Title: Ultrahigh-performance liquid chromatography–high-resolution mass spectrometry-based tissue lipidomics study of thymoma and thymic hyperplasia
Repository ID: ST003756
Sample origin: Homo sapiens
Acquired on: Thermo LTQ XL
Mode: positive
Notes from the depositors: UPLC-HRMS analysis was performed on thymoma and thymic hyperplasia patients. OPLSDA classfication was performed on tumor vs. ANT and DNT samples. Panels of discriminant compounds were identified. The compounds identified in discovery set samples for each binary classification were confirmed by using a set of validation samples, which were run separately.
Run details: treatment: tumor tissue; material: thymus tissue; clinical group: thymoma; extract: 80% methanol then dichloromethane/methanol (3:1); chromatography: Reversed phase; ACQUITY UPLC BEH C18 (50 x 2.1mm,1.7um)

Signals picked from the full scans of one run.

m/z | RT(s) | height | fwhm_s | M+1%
843.726 | 936 | 1.9e4 | 12 | 54
171.149 | 937 | 4.5e4 | 139 | -
888.762 | 937 | 3.9e4 | 18 | -
790.689 | 937 | 3.4e4 | 16 | 52
744.651 | 937 | 2.8e4 | 11 | 53
788.673 | 937 | 2.7e4 | 16 | 57
624.626 | 937 | 2.1e4 | 36 | -
816.704 | 938 | 3.4e4 | 11 | 43
577.601 | 938 | 2.9e4 | 6 | 28
762.658 | 938 | 2.6e4 | 16 | 54
586.590 | 938 | 2.1e4 | 7 | 39
934.803 | 938 | 2.0e4 | 13 | 67
639.674 | 938 | 1.5e4 | 6 | 40
906.772 | 938 | 1.2e4 | 13 | 72
830.662 | 939 | 1.0e5 | 6 | 44
665.690 | 939 | 8.5e4 | 6 | 31
268.300 | 939 | 5.2e4 | 6 | 10
534.559 | 939 | 4.3e4 | 5 | 27
691.705 | 939 | 1.5e4 | 9 | 40
842.720 | 942 | 2.5e4 | 7 | -
593.596 | 942 | 1.9e4 | 7 | 34
960.819 | 942 | 1.4e4 | 15 | 78
132.101 | 943 | 1.2e5 | 141 | -
944.824 | 943 | 4.5e4 | 13 | 54
814.689 | 943 | 2.8e4 | 7 | -
864.762 | 943 | 1.6e4 | 35 | -
918.810 | 944 | 1.2e5 | 10 | 47
890.779 | 944 | 6.7e4 | 12 | 57
125.107 | 944 | 1.8e4 | 79 | -
916.794 | 945 | 9.0e4 | 17 | 53
724.642 | 946 | 1.2e4 | 22 | 53
750.658 | 947 | 1.7e4 | 15 | 46
103.122 | 947 | 1.5e4 | 74 | -
130.158 | 948 | 1.9e4 | 71 | -
868.736 | 949 | 1.6e4 | 14 | 49
118.086 | 950 | 1.2e5 | 25 | -
866.720 | 950 | 1.3e4 | 19 | 62
920.768 | 951 | 9.1e4 | 5 | 53
892.737 | 951 | 8.5e4 | 6 | 51
948.339 | 951 | 2.8e4 | 7 | 81
436.341 | 952 | 8.1e4 | 71 | -
184.169 | 953 | 1.6e4 | 87 | -
740.674 | 954 | 5.2e4 | 8 | 49
920.825 | 954 | 4.9e4 | 14 | 56
892.794 | 954 | 3.9e4 | 18 | 54
137.045 | 954 | 1.8e4 | 85 | -
114.065 | 954 | 1.3e4 | 122 | -
766.690 | 955 | 1.2e5 | 7 | 40
738.659 | 955 | 9.6e4 | 8 | 34
324.216 | 955 | 6.7e4 | 70 | 12
712.643 | 955 | 5.5e4 | 8 | 39
946.840 | 956 | 2.4e4 | 17 | 53
636.663 | 956 | 1.9e4 | 5 | 31
116.143 | 961 | 5.3e4 | 131 | -
947.786 | 961 | 2.1e4 | 7 | 46
918.752 | 962 | 3.8e4 | 14 | 65
1061.822 | 962 | 2.9e4 | 8 | 71
726.658 | 962 | 1.3e4 | 21 | 47
144.101 | 962 | 1.2e4 | 94 | -
177.033 | 963 | 1.2e5 | 15 | -
588.606 | 963 | 2.5e4 | 6 | 41
100.974 | 968 | 4.5e4 | 7 | -
101.085 | 968 | 2.7e4 | 5 | -
102.645 | 969 | 2.6e4 | 7 | -
885.670 | 969 | 1.6e4 | 6 | 45
915.680 | 969 | 1.2e4 | 9 | 61
103.111 | 970 | 9.7e4 | 38 | -
752.674 | 970 | 4.7e4 | 15 | 44
102.533 | 970 | 4.6e4 | 8 | -
899.706 | 970 | 2.4e4 | 7 | 61
944.768 | 971 | 6.1e4 | 6 | 48
104.106 | 971 | 2.6e4 | 89 | -
972.798 | 971 | 2.2e4 | 8 | 74
1022.358 | 971 | 2.1e4 | 8 | 97
132.101 | 972 | 1.2e5 | 18 | -
778.690 | 973 | 7.9e4 | 12 | 45
802.761 | 973 | 1.6e4 | 8 | 61
830.720 | 973 | 1.4e4 | 14 | 53
847.819 | 973 | 1.4e4 | 7 | 66
806.721 | 974 | 6.7e4 | 11 | 49
130.086 | 974 | 1.9e4 | 79 | -
858.751 | 974 | 1.2e4 | 8 | -
832.736 | 975 | 3.6e4 | 9 | 46
221.060 | 975 | 3.0e4 | 74 | -
804.705 | 976 | 3.8e4 | 15 | 48
856.736 | 976 | 1.9e4 | 8 | 52
882.751 | 976 | 1.6e4 | 7 | 48
884.768 | 976 | 1.5e4 | 7 | 57
205.085 | 976 | 1.5e4 | 33 | -
974.814 | 977 | 3.9e4 | 6 | 56
740.675 | 978 | 8.7e4 | 7 | 31
132.101 | 979 | 1.1e5 | 5 | -
823.676 | 980 | 1.6e4 | 7 | 55
797.660 | 980 | 1.2e4 | 7 | 48
118.086 | 981 | 1.1e5 | 14 | -
849.691 | 982 | 2.2e4 | 7 | 61
102.869 | 984 | 7.4e4 | 4 | -
847.738 | 984 | 1.2e4 | 6 | -
1069.345 | 985 | 4.8e4 | 7 | 83
1068.344 | 985 | 4.4e4 | 8 | -
870.796 | 985 | 3.0e4 | 8 | 60
898.826 | 985 | 1.8e4 | 8 | 41
901.721 | 986 | 5.1e4 | 8 | 58
917.696 | 986 | 2.3e4 | 8 | 66
102.980 | 986 | 1.7e4 | 6 | -
785.784 | 986 | 1.4e4 | 10 | 66
1097.375 | 986 | 1.2e4 | 6 | 86
952.828 | 987 | 2.2e4 | 6 | -
794.708 | 987 | 2.1e4 | 4 | -
196.792 | 987 | 2.0e4 | 10 | -
896.730 | 988 | 2.6e4 | 4 | 79
102.309 | 988 | 2.5e4 | 6 | -
891.681 | 988 | 1.8e4 | 9 | 68
871.803 | 988 | 1.3e4 | 10 | -
871.717 | 988 | 1.3e4 | 10 | -
924.770 | 988 | 1.2e4 | 9 | -
875.707 | 988 | 4.3e4 | 9 | 61
974.814 | 988 | 4.0e4 | 8 | 73
972.798 | 988 | 1.9e4 | 7 | 68
273.493 | 988 | 1.2e4 | 10 | -
102.091 | 990 | 7.0e4 | 178 | -
754.689 | 990 | 4.7e4 | 13 | 45
804.777 | 990 | 2.7e4 | 7 | 56
849.836 | 990 | 1.6e4 | 7 | 51
808.737 | 992 | 1.2e5 | 9 | 40
886.784 | 993 | 1.2e5 | 6 | 53
912.799 | 993 | 4.7e4 | 7 | 72
105.535 | 993 | 1.4e4 | 5 | -
105.424 | 994 | 2.6e4 | 7 | -
102.533 | 995 | 1.1e5 | 6 | -
102.645 | 995 | 7.1e4 | 6 | -
105.648 | 995 | 4.6e4 | 5 | -
105.759 | 995 | 2.6e4 | 5 | -
927.736 | 995 | 1.8e4 | 7 | 71
1142.363 | 997 | 1.9e4 | 7 | 97
825.692 | 998 | 1.5e4 | 8 | 68
768.706 | 999 | 1.2e5 | 9 | 44
846.720 | 999 | 4.8e4 | 8 | 59
851.708 | 999 | 2.8e4 | 9 | 78
849.793 | 999 | 2.0e4 | 3 | -
846.686 | 999 | 1.4e4 | 9 | -
823.743 | 1001 | 4.2e4 | 6 | -
898.729 | 1001 | 3.8e4 | 8 | 58
196.793 | 1001 | 3.6e4 | 3 | -
211.691 | 1001 | 1.2e4 | 8 | -
873.012 | 1002 | 2.7e4 | 6 | 45
873.651 | 1002 | 2.5e4 | 8 | -
198.680 | 1002 | 2.0e4 | 11 | -
273.493 | 1002 | 1.9e4 | 16 | -
873.925 | 1002 | 1.8e4 | 6 | -
873.914 | 1002 | 1.6e4 | 8 | -
899.675 | 1002 | 1.2e4 | 7 | -
102.981 | 1003 | 1.2e5 | 15 | -
103.092 | 1003 | 6.6e4 | 10 | -
929.821 | 1003 | 5.1e4 | 10 | 22
218.195 | 1003 | 4.6e4 | 7 | 25
846.705 | 1003 | 3.5e4 | 7 | -
899.851 | 1003 | 3.1e4 | 7 | 73
929.836 | 1003 | 3.0e4 | 8 | 48
224.699 | 1003 | 2.7e4 | 8 | 42
218.446 | 1003 | 2.5e4 | 7 | -
100.313 | 1003 | 2.3e4 | 8 | -
950.799 | 1003 | 2.2e4 | 8 | -
899.718 | 1003 | 2.2e4 | 7 | 73
956.860 | 1003 | 2.2e4 | 7 | -
198.676 | 1003 | 1.9e4 | 10 | -
198.674 | 1003 | 1.8e4 | 6 | -
873.603 | 1003 | 1.6e4 | 4 | 112
910.782 | 1003 | 1.5e4 | 16 | -
965.897 | 1003 | 1.5e4 | 5 | -
926.861 | 1003 | 1.4e4 | 8 | -
899.887 | 1003 | 1.4e4 | 6 | 85
820.695 | 1003 | 1.3e4 | 9 | -
872.496 | 1003 | 1.3e4 | 5 | 140
196.711 | 1003 | 1.3e4 | 4 | -
882.761 | 1003 | 1.3e4 | 5 | -
856.739 | 1003 | 1.3e4 | 10 | -
847.816 | 1003 | 1.2e4 | 9 | -
881.759 | 1003 | 1.2e4 | 10 | -
221.411 | 1003 | 1.2e4 | 5 | -
899.819 | 1004 | 6.7e4 | 5 | 65
196.791 | 1004 | 4.8e4 | 9 | -
283.741 | 1004 | 4.4e4 | 9 | -
198.678 | 1004 | 3.1e4 | 8 | -
954.845 | 1004 | 2.5e4 | 6 | -
855.746 | 1004 | 2.5e4 | 5 | -
919.710 | 1004 | 2.4e4 | 10 | 56
873.564 | 1004 | 2.2e4 | 4 | -
873.612 | 1004 | 2.1e4 | 6 | 81
924.771 | 1004 | 2.1e4 | 16 | -
913.791 | 1004 | 2.0e4 | 7 | -
618.176 | 1004 | 1.5e4 | 7 | -
224.949 | 1004 | 1.4e4 | 8 | -
218.320 | 1004 | 1.3e4 | 7 | -
846.675 | 1004 | 1.3e4 | 10 | -
877.721 | 1005 | 8.7e4 | 10 | 55
903.736 | 1005 | 4.6e4 | 10 | 71
872.876 | 1005 | 4.1e4 | 7 | 49
872.657 | 1005 | 4.0e4 | 7 | 75
893.695 | 1005 | 3.6e4 | 10 | 59
873.642 | 1005 | 2.6e4 | 8 | -
873.661 | 1005 | 2.6e4 | 7 | -
898.652 | 1005 | 2.1e4 | 7 | -
198.683 | 1005 | 2.1e4 | 7 | -
898.669 | 1005 | 2.1e4 | 7 | -
911.783 | 1005 | 1.5e4 | 8 | -
873.954 | 1005 | 1.4e4 | 7 | -
385.349 | 1005 | 1.2e4 | 11 | -
898.708 | 1005 | 2.3e4 | 8 | -
102.533 | 1005 | 2.2e4 | 4 | -
898.875 | 1005 | 2.1e4 | 10 | -
873.681 | 1005 | 2.0e4 | 9 | 87
874.855 | 1005 | 1.2e4 | 9 | -
118.086 | 1007 | 1.2e5 | 19 | -
782.721 | 1008 | 1.2e5 | 11 | 45
864.792 | 1009 | 1.9e4 | 8 | -
105.648 | 1010 | 4.5e4 | 7 | -
976.828 | 1010 | 3.1e4 | 12 | 66
105.759 | 1010 | 2.5e4 | 7 | -
105.872 | 1011 | 4.7e4 | 7 | -
929.752 | 1011 | 2.0e4 | 8 | 75
102.869 | 1012 | 9.4e4 | 8 | -
912.798 | 1012 | 5.3e4 | 8 | 56
324.216 | 1012 | 4.4e4 | 9 | 13
105.983 | 1012 | 2.4e4 | 5 | -
825.772 | 1013 | 1.9e4 | 6 | -
940.829 | 1013 | 1.7e4 | 7 | -
118.086 | 1014 | 1.1e5 | 15 | -
100.314 | 1015 | 8.3e4 | 5 | -
849.723 | 1017 | 1.7e4 | 6 | -
875.822 | 1018 | 7.9e4 | 4 | -
874.952 | 1018 | 3.7e4 | 8 | 64
875.152 | 1018 | 2.3e4 | 8 | 101
875.950 | 1018 | 2.2e4 | 7 | -
900.973 | 1018 | 1.7e4 | 7 | -
874.412 | 1018 | 1.6e4 | 6 | -
874.488 | 1018 | 1.4e4 | 8 | -
196.790 | 1018 | 5.9e4 | 8 | -
875.725 | 1018 | 5.6e4 | 9 | 45
283.741 | 1018 | 4.8e4 | 9 | -
874.537 | 1018 | 3.3e4 | 6 | 76
852.779 | 1018 | 2.8e4 | 8 | -
921.726 | 1018 | 2.2e4 | 8 | 49
875.122 | 1018 | 1.9e4 | 5 | 124
225.453 | 1018 | 1.8e4 | 8 | -
906.825 | 1018 | 1.8e4 | 9 | -
221.915 | 1018 | 1.7e4 | 7 | -
875.191 | 1018 | 1.4e4 | 5 | -
875.085 | 1018 | 1.3e4 | 9 | 148
900.590 | 1018 | 1.2e4 | 3 | 186
196.789 | 1019 | 6.5e4 | 7 | -
880.740 | 1019 | 5.6e4 | 10 | 35
895.711 | 1019 | 4.3e4 | 10 | 70
198.678 | 1019 | 3.5e4 | 9 | -
225.203 | 1019 | 3.3e4 | 8 | 42
875.165 | 1019 | 2.5e4 | 6 | 118
877.766 | 1019 | 2.5e4 | 5 | -
901.885 | 1019 | 2.4e4 | 10 | -
198.684 | 1019 | 2.1e4 | 6 | -
601.484 | 1019 | 2.1e4 | 6 | -
218.824 | 1019 | 1.8e4 | 8 | -
874.443 | 1019 | 1.7e4 | 6 | -
875.320 | 1019 | 1.6e4 | 6 | 141
212.195 | 1019 | 1.6e4 | 9 | -
941.823 | 1019 | 1.6e4 | 10 | -
874.401 | 1019 | 1.6e4 | 4 | -
196.871 | 1019 | 1.3e4 | 6 | -
192.507 | 1019 | 1.3e4 | 4 | -
196.710 | 1019 | 1.3e4 | 6 | -
822.795 | 1019 | 1.3e4 | 8 | -
857.760 | 1019 | 1.2e4 | 11 | -
901.926 | 1019 | 1.2e4 | 6 | -
877.418 | 1019 | 1.2e4 | 5 | -
869.698 | 1019 | 1.2e4 | 12 | -
218.699 | 1020 | 7.1e4 | 8 | 20
905.752 | 1020 | 4.7e4 | 11 | 72
273.493 | 1020 | 4.4e4 | 5 | -
875.013 | 1020 | 3.9e4 | 6 | 38
218.950 | 1020 | 3.5e4 | 8 | -
874.577 | 1020 | 3.3e4 | 6 | 180
874.552 | 1020 | 3.2e4 | 6 | 171
915.808 | 1020 | 3.1e4 | 7 | -
901.864 | 1020 | 2.9e4 | 9 | -
904.798 | 1020 | 2.8e4 | 9 | -
794.698 | 1020 | 2.7e4 | 5 | -
876.006 | 1020 | 2.5e4 | 6 | -
874.520 | 1020 | 2.4e4 | 9 | 140
875.600 | 1020 | 2.3e4 | 8 | 118
958.875 | 1020 | 2.3e4 | 8 | -
618.177 | 1020 | 2.2e4 | 5 | -
928.857 | 1020 | 1.8e4 | 11 | -
198.671 | 1020 | 1.7e4 | 8 | -
883.785 | 1020 | 1.6e4 | 4 | -
875.981 | 1020 | 1.6e4 | 5 | -
956.861 | 1020 | 1.5e4 | 7 | -
241.478 | 1020 | 1.3e4 | 5 | -
877.271 | 1020 | 1.3e4 | 8 | -
755.212 | 1020 | 1.2e4 | 8 | -
874.469 | 1020 | 1.2e4 | 6 | -
874.659 | 1021 | 7.9e4 | 6 | 55
900.870 | 1021 | 4.5e4 | 8 | 54
875.917 | 1021 | 4.5e4 | 6 | -
875.059 | 1021 | 3.3e4 | 7 | 59
198.675 | 1021 | 3.1e4 | 7 | -
900.668 | 1021 | 3.0e4 | 8 | 70
874.502 | 1021 | 2.2e4 | 6 | 98
965.899 | 1021 | 2.0e4 | 5 | -
848.697 | 1021 | 2.0e4 | 12 | -
198.670 | 1021 | 1.7e4 | 6 | -
315.399 | 1021 | 1.4e4 | 6 | -
876.029 | 1021 | 1.4e4 | 7 | -
874.429 | 1021 | 1.4e4 | 7 | -
192.395 | 1021 | 1.3e4 | 4 | -
938.813 | 1021 | 1.3e4 | 10 | -
879.737 | 1022 | 1.1e5 | 11 | -
900.712 | 1022 | 4.9e4 | 6 | 57
877.820 | 1022 | 3.4e4 | 5 | -
874.566 | 1022 | 2.3e4 | 9 | 237
879.794 | 1022 | 1.4e4 | 4 | -
103.205 | 1023 | 9.7e4 | 13 | -
875.842 | 1023 | 6.8e4 | 10 | -
103.316 | 1023 | 4.9e4 | 12 | -
856.774 | 1023 | 2.7e4 | 6 | 64
853.723 | 1023 | 2.5e4 | 14 | 54
100.537 | 1023 | 1.9e4 | 10 | -
196.794 | 1024 | 4.6e4 | 4 | -
922.729 | 1024 | 1.6e4 | 4 | -
102.981 | 1025 | 1.0e5 | 10 | -
198.681 | 1025 | 2.0e4 | 14 | -
502.291 | 1025 | 1.3e4 | 5 | -
103.092 | 1025 | 6.2e4 | 7 | -
931.769 | 1025 | 1.2e4 | 6 | 79
980.860 | 1026 | 9.8e4 | 6 | 51
978.844 | 1026 | 3.5e4 | 10 | 61
105.872 | 1026 | 3.0e4 | 5 | -
105.983 | 1026 | 1.3e4 | 5 | -
106.095 | 1026 | 1.2e4 | 5 | -
942.844 | 1027 | 3.4e4 | 7 | 65
101.872 | 1028 | 1.7e4 | 5 | -
100.091 | 1029 | 9.5e4 | 5 | -
324.216 | 1029 | 5.0e4 | 9 | 10
436.340 | 1029 | 2.9e4 | 8 | -
908.800 | 1029 | 1.6e4 | 6 | 42
125.107 | 1029 | 1.5e4 | 8 | -
116.143 | 1030 | 5.0e4 | 10 | -
829.723 | 1030 | 1.4e4 | 5 | 49
130.085 | 1030 | 1.2e4 | 10 | -
774.540 | 1031 | 1.5e4 | 7 | 41
882.785 | 1031 | 1.2e4 | 4 | -
748.525 | 1032 | 9.0e4 | 7 | 45
196.789 | 1034 | 4.0e4 | 3 | -
1152.924 | 1034 | 3.5e4 | 10 | 86
902.928 | 1034 | 2.0e4 | 11 | 54
198.677 | 1034 | 1.9e4 | 9 | -
876.530 | 1034 | 1.8e4 | 8 | 149
877.621 | 1034 | 1.7e4 | 4 | 158
100.761 | 1034 | 1.7e4 | 9 | -
876.550 | 1034 | 1.4e4 | 5 | 144
794.712 | 1034 | 1.4e4 | 7 | -
103.205 | 1035 | 8.3e4 | 8 | -
907.767 | 1035 | 4.8e4 | 12 | 57
283.741 | 1035 | 4.6e4 | 7 | -
103.316 | 1035 | 4.4e4 | 6 | -
897.727 | 1035 | 3.4e4 | 10 | 57
877.875 | 1035 | 3.2e4 | 8 | -
544.338 | 1035 | 2.8e4 | 8 | 30
198.686 | 1035 | 1.6e4 | 9 | -
219.328 | 1035 | 1.5e4 | 6 | -
222.419 | 1035 | 1.3e4 | 6 | -
877.777 | 1036 | 9.6e4 | 7 | -
219.203 | 1036 | 5.2e4 | 7 | 22
196.790 | 1036 | 4.9e4 | 5 | -
877.711 | 1036 | 4.6e4 | 7 | -
876.601 | 1036 | 3.5e4 | 5 | 99
877.919 | 1036 | 2.9e4 | 5 | -
219.454 | 1036 | 2.6e4 | 7 | -
225.707 | 1036 | 2.6e4 | 8 | 47
876.561 | 1036 | 2.2e4 | 4 | 195
877.630 | 1036 | 2.2e4 | 4 | -
429.286 | 1036 | 2.2e4 | 10 | -
877.672 | 1036 | 2.2e4 | 7 | -
903.721 | 1036 | 2.1e4 | 8 | 69
198.688 | 1036 | 2.0e4 | 6 | -
876.426 | 1036 | 1.8e4 | 6 | -
877.172 | 1036 | 1.7e4 | 7 | 166
931.878 | 1036 | 1.6e4 | 10 | -
877.191 | 1036 | 1.5e4 | 5 | 152
876.455 | 1036 | 1.5e4 | 4 | -
965.891 | 1036 | 1.4e4 | 9 | -
876.721 | 1037 | 8.8e4 | 6 | 35
876.879 | 1037 | 8.1e4 | 6 | 61
876.738 | 1037 | 6.9e4 | 7 | 62
903.850 | 1037 | 6.7e4 | 5 | 71
877.884 | 1037 | 4.8e4 | 7 | 37
794.723 | 1037 | 2.9e4 | 8 | -
855.739 | 1037 | 2.1e4 | 10 | -
876.540 | 1037 | 2.0e4 | 4 | -
877.074 | 1037 | 1.7e4 | 6 | 91
876.502 | 1037 | 1.7e4 | 8 | 156
225.957 | 1037 | 1.5e4 | 8 | -
